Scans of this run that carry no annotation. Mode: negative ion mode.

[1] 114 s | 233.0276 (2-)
233.0278 Th / 100 | 126.9229 Th / 6 | 141.0024 Th / 6 | 168.7538 Th / 6 | 124.4937 Th / 6 | 80.7022 Th / 6 | 80.7836 Th / 5 | 51.0174 Th / 5 | 101.8263 Th / 5 | 77.7049 Th / 5 | 80.8522 Th / 5 | 69.3268 Th / 5 | 56.8385 Th / 5 | 57.6669 Th / 5 | 62.8238 Th / 4 | 52.6300 Th / 4

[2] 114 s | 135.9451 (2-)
135.9452 Th / 100 | 80.9648 Th / 75 | 109.9420 Th / 71 | 105.9605 Th / 58 | 142.7705 Th / 12 | 59.4179 Th / 12 | 50.0559 Th / 11 | 59.3150 Th / 11 | 75.3623 Th / 10 | 99.9901 Th / 10 | 60.5478 Th / 10 | 71.2960 Th / 10 | 59.2228 Th / 10 | 51.5900 Th / 10 | 53.7807 Th / 9 | 51.3094 Th / 9

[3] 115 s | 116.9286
116.9286 Th / 100 | 99.9258 Th / 11

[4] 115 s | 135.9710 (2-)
135.9711 Th / 100 | 80.9650 Th / 8 | 109.9420 Th / 4 | 105.9603 Th / 4 | 122.0608 Th / 1 | 59.1102 Th / 1 | 71.9151 Th / 1 | 116.3520 Th / 1 | 93.5232 Th / 1 | 150.1674 Th / 1 | 91.6014 Th / 1 | 85.3762 Th / 1 | 70.1855 Th / 1 | 51.2578 Th / 1 | 50.1663 Th / 1 | 95.8958 Th / 1

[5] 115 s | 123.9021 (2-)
123.9022 Th / 100 | 98.3825 Th / 2 | 64.6174 Th / 1 | 69.9800 Th / 1 | 143.4878 Th / 1 | 53.3130 Th / 1 | 102.1194 Th / 1 | 109.8731 Th / 1 | 106.7129 Th / 1 | 58.4505 Th / 1 | 65.0752 Th / 1 | 91.6325 Th / 1 | 74.3209 Th / 1 | 78.6935 Th / 1 | 92.8051 Th / 1 | 84.1406 Th / 1 | 72.7973 Th / 1

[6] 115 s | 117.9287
117.9288 Th / 100 | 100.9259 Th / 9 | 112.0887 Th / 2 | 91.8677 Th / 2 | 93.0356 Th / 2 | 73.0962 Th / 2

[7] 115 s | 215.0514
215.0516 Th / 100 | 141.1122 Th / 3 | 85.0773 Th / 2 | 114.1379 Th / 2 | 54.9398 Th / 2

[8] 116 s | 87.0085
87.0086 Th / 100 | 65.6701 Th / 53 | 54.2988 Th / 53 | 51.0476 Th / 46

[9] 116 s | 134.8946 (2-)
134.8947 Th / 100 | 78.3494 Th / 10 | 126.5687 Th / 10 | 85.8766 Th / 10 | 152.8809 Th / 10 | 54.8748 Th / 9 | 68.7778 Th / 9 | 60.8858 Th / 9 | 57.6447 Th / 9 | 55.7110 Th / 9 | 70.3115 Th / 9 | 83.7478 Th / 9 | 56.0744 Th / 8 | 58.7366 Th / 8

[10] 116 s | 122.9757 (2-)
122.9758 Th / 100 | 79.9571 Th / 41 | 94.9808 Th / 26 | 79.4935 Th / 7 | 117.2656 Th / 6 | 55.6247 Th / 5 | 50.6003 Th / 5

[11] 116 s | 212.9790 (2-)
102.5055 Th / 100 | 77.8746 Th / 91 | 114.4155 Th / 91 | 99.6333 Th / 85 | 113.7948 Th / 80 | 58.2472 Th / 80 | 105.8335 Th / 78 | 74.6901 Th / 75 | 54.3298 Th / 75 | 66.6157 Th / 72 | 51.2304 Th / 69 | 55.8619 Th / 67

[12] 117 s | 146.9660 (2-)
61.9878 Th / 100 | 146.9660 Th / 3

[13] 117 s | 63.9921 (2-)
63.9921 Th / 100 | 63.9620 Th / 2

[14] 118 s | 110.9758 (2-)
110.9758 Th / 100 | 79.9571 Th / 9 | 95.9522 Th / 2 | 95.9341 Th / 1 | 106.1630 Th / 1 | 69.0155 Th / 1 | 56.7620 Th / 1 | 61.5534 Th / 1 | 66.8434 Th / 1 | 80.4144 Th / 1 | 66.6797 Th / 1

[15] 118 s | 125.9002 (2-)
125.9001 Th / 100 | 111.1066 Th / 2 | 83.2961 Th / 2 | 77.6470 Th / 2 | 64.9552 Th / 2 | 105.5850 Th / 2 | 61.6940 Th / 2 | 79.6813 Th / 2 | 87.3775 Th / 2 | 74.1480 Th / 2 | 72.4773 Th / 2

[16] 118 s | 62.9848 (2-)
62.9849 Th / 100 | 66.2460 Th / 1

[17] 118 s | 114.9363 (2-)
114.9366 Th / 100 | 97.9314 Th / 1 | 116.6842 Th / 1 | 100.2015 Th / 1 | 71.0132 Th / 1 | 93.6828 Th / 1 | 75.7219 Th / 1 | 76.3137 Th / 1 | 82.4329 Th / 1

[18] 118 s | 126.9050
126.9050 Th / 100 | 90.3414 Th / 7 | 102.9930 Th / 7 | 87.2609 Th / 6 | 94.1516 Th / 6 | 70.6326 Th / 6 | 103.3823 Th / 6 | 83.4669 Th / 6 | 91.7491 Th / 6 | 57.2842 Th / 6 | 86.1732 Th / 5

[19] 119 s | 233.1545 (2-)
233.1549 Th / 100 | 70.7070 Th / 8 | 66.4012 Th / 8 | 178.0171 Th / 8 | 68.4377 Th / 7 | 79.6355 Th / 7 | 119.5530 Th / 7 | 61.6345 Th / 7 | 95.2706 Th / 7 | 64.4764 Th / 7 | 83.7089 Th / 7 | 67.7976 Th / 6 | 50.2021 Th / 6 | 54.2113 Th / 5

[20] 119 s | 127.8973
127.8974 Th / 100 | 94.0222 Th / 7 | 84.9368 Th / 7 | 79.0971 Th / 7 | 59.9994 Th / 7 | 109.9260 Th / 6 | 55.9510 Th / 6

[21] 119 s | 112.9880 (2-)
68.9953 Th / 100 | 127.6675 Th / 20 | 62.3469 Th / 17 | 96.2617 Th / 16 | 59.9093 Th / 16 | 108.9850 Th / 16 | 95.1613 Th / 15 | 58.4633 Th / 15

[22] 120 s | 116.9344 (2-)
99.9258 Th / 100 | 85.3588 Th / 6

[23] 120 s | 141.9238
99.9259 Th / 100 | 109.9339 Th / 64 | 141.9239 Th / 61 | 77.8829 Th / 6 | 50.9883 Th / 5 | 61.9113 Th / 5

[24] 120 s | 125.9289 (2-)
125.9289 Th / 100 | 89.6197 Th / 3 | 129.2041 Th / 3 | 124.0911 Th / 3 | 127.7565 Th / 3 | 100.0779 Th / 3 | 79.4560 Th / 2 | 79.7696 Th / 2 | 61.5657 Th / 2 | 96.3315 Th / 2 | 55.0334 Th / 2 | 62.6975 Th / 2 | 55.1204 Th / 2

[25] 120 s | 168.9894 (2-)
168.9890 Th / 100 | 91.6335 Th / 32 | 158.7105 Th / 28 | 179.7232 Th / 27 | 165.1974 Th / 27 | 59.9325 Th / 26 | 55.6837 Th / 26 | 106.4183 Th / 25 | 64.7259 Th / 24 | 96.2897 Th / 24 | 153.4881 Th / 23 | 92.9893 Th / 23 | 55.9865 Th / 22 | 53.9459 Th / 22 | 53.9009 Th / 20 | 53.1472 Th / 17

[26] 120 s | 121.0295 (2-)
121.0296 Th / 100 | 91.6328 Th / 4 | 127.3210 Th / 4 | 74.6259 Th / 4 | 135.6537 Th / 4 | 80.2134 Th / 4 | 64.7289 Th / 3 | 70.8562 Th / 3 | 54.9716 Th / 3 | 50.8224 Th / 3

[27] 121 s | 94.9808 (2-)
94.9808 Th / 100 | 79.9571 Th / 24 | 91.6319 Th / 3 | 79.0171 Th / 3 | 91.4696 Th / 3 | 76.9698 Th / 3 | 91.6342 Th / 2 | 100.4956 Th / 2 | 87.3008 Th / 2 | 99.8499 Th / 2 | 55.5162 Th / 2 | 54.4611 Th / 2

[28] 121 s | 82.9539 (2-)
82.9539 Th / 100 | 66.9587 Th / 7 | 91.6326 Th / 3 | 62.6469 Th / 2 | 60.1139 Th / 1 | 100.5478 Th / 1 | 89.2221 Th / 1 | 53.0339 Th / 1 | 70.5001 Th / 1 | 55.0913 Th / 1 | 59.7477 Th / 1 | 56.9260 Th / 1 | 51.6217 Th / 1 | 62.1754 Th / 1 | 55.6869 Th / 1 | 51.5429 Th / 1 | 51.2376 Th / 1

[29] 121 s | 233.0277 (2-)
233.0277 Th / 100 | 227.8320 Th / 8 | 98.1624 Th / 8 | 128.1239 Th / 7 | 135.4344 Th / 7 | 190.6396 Th / 7 | 60.1149 Th / 6 | 78.8024 Th / 6 | 202.5078 Th / 6 | 73.1499 Th / 5 | 53.5007 Th / 5

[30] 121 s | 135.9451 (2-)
80.9650 Th / 100 | 135.9453 Th / 93 | 109.9421 Th / 75 | 105.9605 Th / 18 | 115.5536 Th / 12 | 79.9780 Th / 12 | 139.9756 Th / 12 | 128.0943 Th / 11 | 119.3993 Th / 11 | 105.4411 Th / 11 | 108.8981 Th / 10 | 129.9301 Th / 10 | 128.4324 Th / 10 | 70.5365 Th / 10 | 83.1700 Th / 10 | 75.2012 Th / 9 | 60.3400 Th / 9 | 66.0696 Th / 9 | 80.1231 Th / 9 | 79.4805 Th / 9

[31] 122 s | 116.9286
116.9286 Th / 100 | 99.9258 Th / 11

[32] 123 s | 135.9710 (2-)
135.9711 Th / 100 | 80.9650 Th / 7 | 109.9420 Th / 5 | 105.9605 Th / 1 | 117.8324 Th / 1 | 121.2904 Th / 1 | 55.8089 Th / 1 | 148.1182 Th / 1 | 132.3467 Th / 1 | 138.5284 Th / 1 | 122.2458 Th / 1 | 63.7865 Th / 1 | 119.7976 Th / 1 | 87.7646 Th / 1 | 71.4058 Th / 1 | 98.9332 Th / 1

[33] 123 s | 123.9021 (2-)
123.9021 Th / 100 | 137.1577 Th / 1 | 50.9744 Th / 1 | 104.2883 Th / 1 | 86.5218 Th / 1 | 125.7729 Th / 1 | 60.8673 Th / 1 | 107.6137 Th / 1 | 111.1539 Th / 1 | 82.0238 Th / 1 | 59.4303 Th / 1 | 62.9203 Th / 1 | 138.5509 Th / 1 | 68.5571 Th / 1 | 97.6481 Th / 1 | 70.1282 Th / 1 | 54.4495 Th / 1 | 88.3899 Th / 1 | 79.1693 Th / 1 | 68.1113 Th / 1 | 56.2316 Th / 1 | 72.3866 Th / 1

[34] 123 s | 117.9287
117.9287 Th / 100 | 100.9259 Th / 11 | 88.0020 Th / 1 | 101.1035 Th / 1 | 100.0035 Th / 1

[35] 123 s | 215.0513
215.0516 Th / 100 | 171.7713 Th / 2 | 208.4946 Th / 2 | 111.6842 Th / 2 | 95.5505 Th / 2 | 95.5880 Th / 2 | 67.0671 Th / 2 | 104.5230 Th / 2 | 79.8173 Th / 2 | 56.8718 Th / 2

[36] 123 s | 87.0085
63.0718 Th / 100 | 81.6131 Th / 92 | 68.7737 Th / 88 | 56.9022 Th / 88 | 77.5854 Th / 85

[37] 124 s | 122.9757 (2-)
122.9757 Th / 100 | 79.9570 Th / 63 | 94.9809 Th / 22 | 91.6327 Th / 12 | 126.6310 Th / 10 | 61.3167 Th / 9 | 116.8217 Th / 9 | 119.4860 Th / 9 | 73.3727 Th / 9 | 100.4751 Th / 9 | 95.6495 Th / 8 | 63.9568 Th / 8 | 74.2309 Th / 8 | 65.3410 Th / 8 | 56.2516 Th / 8 | 126.5200 Th / 8

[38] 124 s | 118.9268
118.9270 Th / 100 | 101.9241 Th / 8

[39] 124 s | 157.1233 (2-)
157.1237 Th / 100 | 109.4680 Th / 13 | 141.4239 Th / 13 | 98.7432 Th / 12 | 108.5495 Th / 12 | 76.6704 Th / 12 | 134.4475 Th / 11 | 165.7477 Th / 11 | 167.3192 Th / 11 | 57.6449 Th / 11 | 111.8591 Th / 11 | 154.9190 Th / 11 | 59.7459 Th / 10 | 91.4622 Th / 10 | 109.2774 Th / 10 | 84.0265 Th / 10 | 73.7343 Th / 10 | 50.3262 Th / 10 | 86.6066 Th / 10

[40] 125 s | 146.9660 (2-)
61.9878 Th / 100

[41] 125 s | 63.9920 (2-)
63.9921 Th / 100 | 63.9619 Th / 1

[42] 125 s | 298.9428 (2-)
298.9431 Th / 100 | 79.9571 Th / 5 | 98.9558 Th / 2 | 82.9607 Th / 1

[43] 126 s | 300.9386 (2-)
300.9382 Th / 100 | 81.9529 Th / 6 | 100.9513 Th / 4 | 91.6320 Th / 1 | 139.7116 Th / 1 | 115.1995 Th / 1 | 91.6344 Th / 1 | 78.2101 Th / 1 | 312.8644 Th / 1 | 81.1584 Th / 1 | 113.7956 Th / 1 | 152.5641 Th / 1 | 245.0135 Th / 1 | 92.8028 Th / 1 | 105.8624 Th / 1 | 100.5090 Th / 1 | 127.5249 Th / 1 | 57.3662 Th / 1 | 53.6429 Th / 1 | 78.9788 Th / 1 | 51.0977 Th / 1

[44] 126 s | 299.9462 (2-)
299.9461 Th / 100 | 79.9571 Th / 5 | 98.9558 Th / 3 | 80.9565 Th / 1 | 239.5575 Th / 1 | 132.3534 Th / 1 | 88.9427 Th / 1

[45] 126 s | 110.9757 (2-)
110.9758 Th / 100 | 79.9571 Th / 12 | 95.9521 Th / 2 | 95.9346 Th / 2 | 97.2274 Th / 2 | 89.4088 Th / 2 | 64.9158 Th / 2 | 92.6244 Th / 1 | 76.8789 Th / 1 | 101.7635 Th / 1 | 51.5399 Th / 1 | 64.1547 Th / 1 | 53.7920 Th / 1 | 64.9485 Th / 1 | 71.3790 Th / 1 | 69.7098 Th / 1 | 60.1158 Th / 1 | 71.6705 Th / 1 | 62.6767 Th / 1 | 65.6668 Th / 1 | 61.9679 Th / 1

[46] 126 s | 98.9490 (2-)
98.9491 Th / 100 | 82.9540 Th / 1

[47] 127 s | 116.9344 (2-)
99.9258 Th / 100

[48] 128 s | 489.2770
283.1104 Th / 100

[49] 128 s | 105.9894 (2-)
59.9960 Th / 100 | 105.9895 Th / 14

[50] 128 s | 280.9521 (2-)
280.9524 Th / 100 | 260.9465 Th / 25 | 79.9571 Th / 10 | 80.9649 Th / 2 | 129.7245 Th / 2 | 56.1897 Th / 2 | 204.2367 Th / 2 | 168.8911 Th / 2 | 102.6857 Th / 2 | 95.5095 Th / 2 | 140.7548 Th / 2 | 119.8665 Th / 2 | 84.3177 Th / 2 | 66.7732 Th / 2 | 51.7915 Th / 2 | 51.9932 Th / 2

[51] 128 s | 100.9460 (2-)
100.9461 Th / 100 | 112.0381 Th / 1 | 73.0223 Th / 1 | 90.3073 Th / 1 | 64.1510 Th / 1 | 80.5407 Th / 1 | 69.8954 Th / 1 | 57.8765 Th / 1 | 74.2355 Th / 1 | 65.4741 Th / 1 | 64.6874 Th / 1

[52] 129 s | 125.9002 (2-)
125.8999 Th / 100 | 106.0386 Th / 2 | 134.8052 Th / 2 | 50.1842 Th / 2 | 65.4607 Th / 1 | 95.1149 Th / 1 | 120.3929 Th / 1 | 67.9233 Th / 1 | 82.8942 Th / 1 | 95.4520 Th / 1 | 63.7625 Th / 1 | 65.3198 Th / 1 | 70.0464 Th / 1 | 61.5803 Th / 1 | 60.3947 Th / 1 | 93.2373 Th / 1 | 75.0364 Th / 1 | 79.9609 Th / 1 | 70.5810 Th / 1 | 62.2094 Th / 1 | 65.9477 Th / 1 | 52.5179 Th / 1

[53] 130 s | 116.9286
116.9286 Th / 100 | 99.9258 Th / 11

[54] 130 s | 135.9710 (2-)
135.9710 Th / 100 | 80.9649 Th / 7 | 109.9422 Th / 3 | 105.9605 Th / 3

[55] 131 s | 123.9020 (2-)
123.9021 Th / 100 | 91.6321 Th / 2 | 72.4225 Th / 1 | 76.8347 Th / 1 | 56.3730 Th / 1 | 79.0696 Th / 1 | 91.6346 Th / 1 | 68.3228 Th / 1 | 66.8831 Th / 1 | 81.2750 Th / 1 | 82.6542 Th / 1 | 90.5690 Th / 1 | 78.1431 Th / 1 | 81.6112 Th / 1 | 80.4100 Th / 1 | 93.0612 Th / 1 | 50.0938 Th / 1 | 59.2367 Th / 1 | 85.2741 Th / 1 | 51.5631 Th / 1 | 53.3791 Th / 1

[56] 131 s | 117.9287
117.9288 Th / 100 | 100.9259 Th / 10 | 72.8962 Th / 1 | 72.9380 Th / 1

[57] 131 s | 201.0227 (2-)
201.0229 Th / 100 | 121.0659 Th / 71 | 79.9571 Th / 28 | 121.0297 Th / 3 | 80.9649 Th / 2 | 196.0874 Th / 1

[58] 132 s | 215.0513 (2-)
215.0515 Th / 100 | 135.0816 Th / 87 | 79.9570 Th / 30 | 135.0450 Th / 3 | 80.9648 Th / 3 | 173.2631 Th / 2 | 181.1726 Th / 2 | 226.9898 Th / 2 | 61.4600 Th / 2 | 112.9233 Th / 2 | 188.8901 Th / 2 | 193.1235 Th / 2 | 136.2206 Th / 2 | 86.5876 Th / 2 | 165.8791 Th / 2 | 111.0429 Th / 2

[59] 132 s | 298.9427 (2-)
298.9431 Th / 100 | 79.9570 Th / 4 | 98.9558 Th / 3 | 82.9606 Th / 1

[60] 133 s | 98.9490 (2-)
98.9491 Th / 100 | 105.9463 Th / 1 | 82.9539 Th / 1 | 91.6320 Th / 1 | 79.3712 Th / 1 | 113.4250 Th / 1 | 89.4191 Th / 1 | 96.5929 Th / 1 | 84.5606 Th / 1 | 73.6742 Th / 1

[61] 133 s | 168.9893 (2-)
168.9895 Th / 100 | 166.2852 Th / 1 | 110.5315 Th / 1 | 109.0733 Th / 1 | 69.1668 Th / 1 | 86.1121 Th / 1 | 160.2789 Th / 1 | 70.5706 Th / 1 | 107.5348 Th / 1 | 87.9974 Th / 1 | 78.0705 Th / 1 | 113.7361 Th / 1 | 70.5687 Th / 1 | 69.5653 Th / 1 | 52.4745 Th / 1 | 52.2666 Th / 1 | 69.1837 Th / 1 | 57.1503 Th / 1

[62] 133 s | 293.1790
293.1792 Th / 100 | 96.9601 Th / 31

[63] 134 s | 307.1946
307.1950 Th / 100 | 96.9601 Th / 25

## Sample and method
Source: Mus musculus
Mass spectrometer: Thermo Exactive Plus Orbitrap
Sample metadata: material: bone marrow-derived macrophages; treatment: cystine starvation; method: HILIC, negative mode; genotype: wild type; time: 9 h; chromatography: HILIC; XBridge BEH Amide (150 x 2.1mm, 2.5um)
Study: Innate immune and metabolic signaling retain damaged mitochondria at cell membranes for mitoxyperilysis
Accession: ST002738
